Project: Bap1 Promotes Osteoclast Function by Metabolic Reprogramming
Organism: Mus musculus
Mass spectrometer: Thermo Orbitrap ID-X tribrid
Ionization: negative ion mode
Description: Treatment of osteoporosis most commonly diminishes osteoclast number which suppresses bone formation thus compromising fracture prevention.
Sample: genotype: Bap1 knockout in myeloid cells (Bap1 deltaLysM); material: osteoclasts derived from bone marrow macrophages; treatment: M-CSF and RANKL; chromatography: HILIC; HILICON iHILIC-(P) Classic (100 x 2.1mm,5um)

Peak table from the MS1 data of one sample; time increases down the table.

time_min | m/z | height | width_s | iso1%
4.92 | 519.187 | 1.5e4 | 17 | -
4.92 | 90.010 | 1.3e4 | 48 | -
4.92 | 68.691 | 1.2e4 | 12 | -
4.92 | 386.114 | 1.1e4 | 14 | -
4.92 | 231.099 | 1.0e4 | 8 | -
4.92 | 103.040 | 9.5e3 | 33 | -
4.92 | 312.091 | 8.3e3 | 8 | -
4.92 | 210.038 | 8.1e3 | 12 | -
4.92 | 84.009 | 7.7e3 | 20 | -
4.92 | 157.050 | 6.6e3 | 15 | -
4.92 | 157.087 | 6.1e3 | 19 | -
4.92 | 74.991 | 5.8e3 | 19 | -
4.92 | 146.025 | 5.7e3 | 22 | -
4.92 | 123.056 | 5.7e3 | 31 | -
4.92 | 406.075 | 5.1e3 | 14 | -
4.92 | 94.030 | 4.6e3 | 54 | -
4.92 | 77.276 | 4.3e3 | 10 | -
4.94 | 173.496 | 3.7e4 | 15 | -
4.94 | 98.061 | 3.2e4 | 10 | -
4.94 | 95.980 | 3.2e4 | 26 | -
4.94 | 77.025 | 2.4e4 | 13 | -
4.94 | 308.118 | 1.8e4 | 12 | -
4.94 | 125.899 | 1.3e4 | 22 | -
4.94 | 270.812 | 9.9e3 | 12 | -
4.94 | 157.123 | 9.4e3 | 53 | -
4.94 | 118.041 | 8.4e3 | 13 | -
4.94 | 212.835 | 7.7e3 | 15 | -
4.94 | 68.996 | 5.8e3 | 17 | -
4.94 | 205.160 | 5.6e3 | 24 | -
4.94 | 126.056 | 5.6e3 | 20 | -
4.94 | 346.054 | 5.4e3 | 13 | -
4.94 | 168.050 | 4.8e3 | 51 | -
4.94 | 93.019 | 4.4e3 | 31 | -
4.94 | 199.098 | 4.0e3 | 15 | -
4.94 | 136.077 | 3.8e3 | 24 | -
4.94 | 143.108 | 3.8e3 | 56 | -
4.97 | 99.020 | 2.2e4 | 36 | -
4.97 | 227.202 | 1.9e4 | 28 | -
4.97 | 96.977 | 1.9e4 | 12 | -
4.97 | 147.030 | 1.7e4 | 56 | -
